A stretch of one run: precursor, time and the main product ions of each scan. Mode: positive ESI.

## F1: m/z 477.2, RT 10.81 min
477.3 : 100; 475.3 : 61; 441.3 : 51; 459.3 : 41; 226.9 : 39; 371.2 : 38; 431.0 : 37; 169.1 : 35; 441.8 : 34; 241.1 : 32; 253.2 : 31; 443.7 : 30; 477.2 : 30; 351.1 : 30; 201.1 : 29; 286.1 : 29; 419.2 : 29; 475.4 : 29; 337.1 : 28; 395.1 : 28; 429.2 : 28; 474.5 : 27; 379.9 : 26; 441.3 : 26; 305.0 : 26; 337.2 : 26; 359.7 : 26; 474.3 : 26; 460.3 : 25; 475.3 : 25; 208.1 : 24; 307.0 : 24; 409.9 : 24; 271.0 : 24; 320.9 : 24; 474.1 : 24

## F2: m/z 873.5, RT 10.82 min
227.0 : 100; 441.3 : 48; 454.5 : 23; 438.5 : 20; 566.9 : 20; 455.3 : 19; 430.9 : 18; 442.3 : 17; 320.9 : 16; 871.5 : 16; 362.9 : 14; 455.5 : 14; 456.3 : 13; 457.3 : 13; 401.9 : 12; 560.4 : 11; 327.9 : 11; 443.3 : 11; 703.9 : 11; 489.8 : 11; 873.6 : 11; 228.0 : 11; 301.0 : 11; 457.9 : 11; 135.0 : 10; 294.9 : 10; 650.8 : 10; 375.2 : 10; 433.9 : 10; 456.7 : 10; 718.9 : 10; 126.3 : 9; 568.9 : 9; 693.8 : 9; 312.8 : 9; 268.0 : 9

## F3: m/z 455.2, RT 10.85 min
455.3 : 100; 455.5 : 12; 320.9 : 5; 453.3 : 5; 254.3 : 4; 184.9 : 4; 453.2 : 4; 315.2 : 4; 436.5 : 3; 220.9 : 3; 252.9 : 3; 271.0 : 3; 176.0 : 3; 453.1 : 3; 261.1 : 3; 385.2 : 3; 418.0 : 3; 419.3 : 3; 419.8 : 2; 199.1 : 2; 318.9 : 2; 164.1 : 2; 175.0 : 2; 226.2 : 2; 289.1 : 2; 395.2 : 2; 450.7 : 2; 141.1 : 2; 290.1 : 2; 230.9 : 2; 329.1 : 2; 437.5 : 2; 453.2 : 2; 339.4 : 2; 387.2 : 2; 388.8 : 2

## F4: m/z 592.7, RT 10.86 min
525.3 : 100; 173.1 : 90; 590.4 : 46; 226.9 : 44; 589.4 : 41; 592.4 : 37; 574.4 : 33; 320.9 : 31; 159.0 : 31; 122.1 : 30; 284.8 : 30; 454.9 : 30; 325.1 : 26; 222.0 : 25; 254.3 : 25; 420.9 : 25; 476.9 : 25; 259.1 : 25; 164.0 : 24; 164.9 : 24; 327.9 : 24; 177.1 : 24; 215.1 : 24; 159.1 : 23; 401.9 : 23; 174.1 : 23; 319.0 : 23; 527.3 : 23; 323.0 : 22; 548.9 : 22; 573.4 : 22; 252.9 : 22; 283.3 : 22; 456.3 : 22; 230.9 : 21; 389.8 : 21

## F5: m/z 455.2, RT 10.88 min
455.3 : 100; 413.3 : 6; 455.5 : 4; 453.3 : 3; 453.2 : 2; 226.3 : 2; 419.8 : 2; 338.6 : 2; 411.1 : 2; 455.2 : 2; 254.3 : 2; 195.1 : 2; 371.2 : 2; 258.3 : 2; 326.9 : 2; 394.8 : 2; 150.0 : 2; 435.2 : 2; 450.6 : 2; 455.4 : 2; 385.2 : 2; 324.1 : 2; 389.1 : 2; 423.6 : 2; 452.7 : 2; 141.7 : 1; 331.2 : 1; 441.3 : 1; 394.2 : 1; 315.1 : 1; 321.9 : 1; 235.7 : 1; 320.9 : 1

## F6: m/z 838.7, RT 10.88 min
227.0 : 100; 702.9 : 32; 634.9 : 24; 430.9 : 23; 159.0 : 19; 294.9 : 13; 498.9 : 11; 351.2 : 10; 566.9 : 10; 770.9 : 10; 333.3 : 9; 169.1 : 9; 703.8 : 8; 180.1 : 8; 469.9 : 8; 766.9 : 8; 772.5 : 8; 456.8 : 8; 489.8 : 8; 835.6 : 8; 306.3 : 8; 364.9 : 8; 56.4 : 8; 320.9 : 8; 362.9 : 8; 838.8 : 8; 336.9 : 7; 569.3 : 7; 345.9 : 7; 438.5 : 7; 442.3 : 7; 456.3 : 7; 266.0 : 7; 402.0 : 7; 792.7 : 7; 271.0 : 7

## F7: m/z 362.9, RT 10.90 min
227.0 : 100; 159.0 : 60; 361.1 : 16; 363.2 : 13; 362.7 : 11; 363.3 : 8; 361.2 : 7; 149.0 : 6; 182.9 : 6; 203.0 : 5; 126.0 : 5; 249.1 : 5; 246.9 : 5; 248.9 : 5; 361.3 : 5; 305.2 : 5; 161.0 : 5; 270.1 : 5; 192.9 : 4; 360.3 : 4; 159.0 : 4; 295.9 : 4; 69.0 : 4; 74.0 : 4; 285.1 : 4; 303.2 : 4; 345.2 : 4; 292.1 : 4; 241.0 : 3; 361.3 : 3; 361.3 : 3; 228.0 : 3

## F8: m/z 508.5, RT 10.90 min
508.6 : 100; 441.3 : 18; 508.3 : 12; 506.3 : 7; 442.3 : 7; 159.0 : 5; 460.2 : 5; 459.2 : 5; 499.4 : 5; 227.0 : 4; 284.3 : 4; 506.5 : 4; 438.2 : 4; 451.8 : 4; 508.7 : 4; 233.0 : 4; 369.2 : 4; 506.6 : 4; 439.2 : 4; 485.8 : 4; 216.9 : 4; 505.2 : 4; 259.2 : 4; 228.0 : 4; 308.9 : 4; 306.9 : 4; 467.8 : 3; 371.2 : 3; 459.3 : 3; 446.3 : 3; 171.0 : 3; 233.1 : 3; 418.7 : 3; 508.2 : 3; 250.9 : 3; 256.3 : 3

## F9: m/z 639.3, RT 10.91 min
639.4 : 100; 287.1 : 11; 570.3 : 11; 569.3 : 11; 284.3 : 10; 571.3 : 9; 159.0 : 9; 266.0 : 9; 575.6 : 9; 433.0 : 8; 215.0 : 8; 259.4 : 8; 537.6 : 8; 109.1 : 8; 181.1 : 8; 226.9 : 8; 441.3 : 8; 635.6 : 8; 584.5 : 8; 243.1 : 8; 294.9 : 8; 310.9 : 8; 430.9 : 8; 510.6 : 8; 122.1 : 7; 637.5 : 7; 227.9 : 7; 573.4 : 7; 636.4 : 7; 432.0 : 7; 371.2 : 7; 367.0 : 7; 519.2 : 7; 614.1 : 7; 637.4 : 7; 637.6 : 7

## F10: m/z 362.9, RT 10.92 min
227.0 : 100; 159.0 : 87; 363.2 : 27; 361.1 : 22; 362.7 : 10; 361.2 : 7; 360.3 : 7; 363.3 : 7; 151.1 : 6; 198.0 : 5; 130.0 : 5; 252.9 : 5; 360.1 : 5; 361.1 : 5; 191.1 : 5; 289.1 : 5; 275.1 : 5; 360.2 : 5; 159.2 : 4; 228.0 : 4; 338.3 : 4; 363.2 : 4; 53.6 : 4; 82.4 : 4; 163.1 : 4; 161.0 : 4; 162.7 : 4; 159.0 : 4; 237.0 : 4; 242.8 : 4; 360.4 : 4

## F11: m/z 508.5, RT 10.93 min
508.6 : 100; 508.3 : 18; 441.3 : 7; 442.3 : 7; 438.2 : 5; 437.2 : 5; 506.4 : 4; 159.0 : 4; 227.0 : 4; 299.9 : 4; 469.3 : 4; 318.8 : 4; 381.3 : 4; 171.1 : 4; 167.0 : 3; 223.1 : 3; 452.8 : 3; 437.3 : 3; 492.5 : 3; 506.5 : 3; 108.0 : 3; 382.2 : 3; 433.7 : 3; 464.5 : 3; 477.3 : 3; 506.9 : 3; 315.1 : 3; 270.3 : 3; 331.2 : 3; 306.9 : 3; 502.2 : 3; 348.2 : 3; 368.6 : 3; 508.3 : 3; 243.1 : 3; 256.3 : 3

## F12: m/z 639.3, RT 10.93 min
639.4 : 100; 569.3 : 21; 159.0 : 15; 284.3 : 11; 233.0 : 9; 636.3 : 9; 301.2 : 8; 637.5 : 8; 434.9 : 8; 362.9 : 8; 502.4 : 8; 637.4 : 8; 639.5 : 7; 396.9 : 7; 201.0 : 7; 186.1 : 7; 301.0 : 7; 639.6 : 7; 184.9 : 6; 471.2 : 6; 636.3 : 6; 639.3 : 6; 572.3 : 6; 597.4 : 6; 605.9 : 6; 634.6 : 6; 636.2 : 6; 636.7 : 6; 336.9 : 6; 433.3 : 6; 637.5 : 6; 463.8 : 6; 596.5 : 6; 629.0 : 6; 283.3 : 6; 635.7 : 6

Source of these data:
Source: Cyanobacteria
Acquired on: maXis
Preparation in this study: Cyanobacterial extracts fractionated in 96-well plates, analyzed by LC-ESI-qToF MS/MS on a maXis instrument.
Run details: method: LC-ESI-qToF MS/MS, maXis
Data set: Cyanobacteria
Accession: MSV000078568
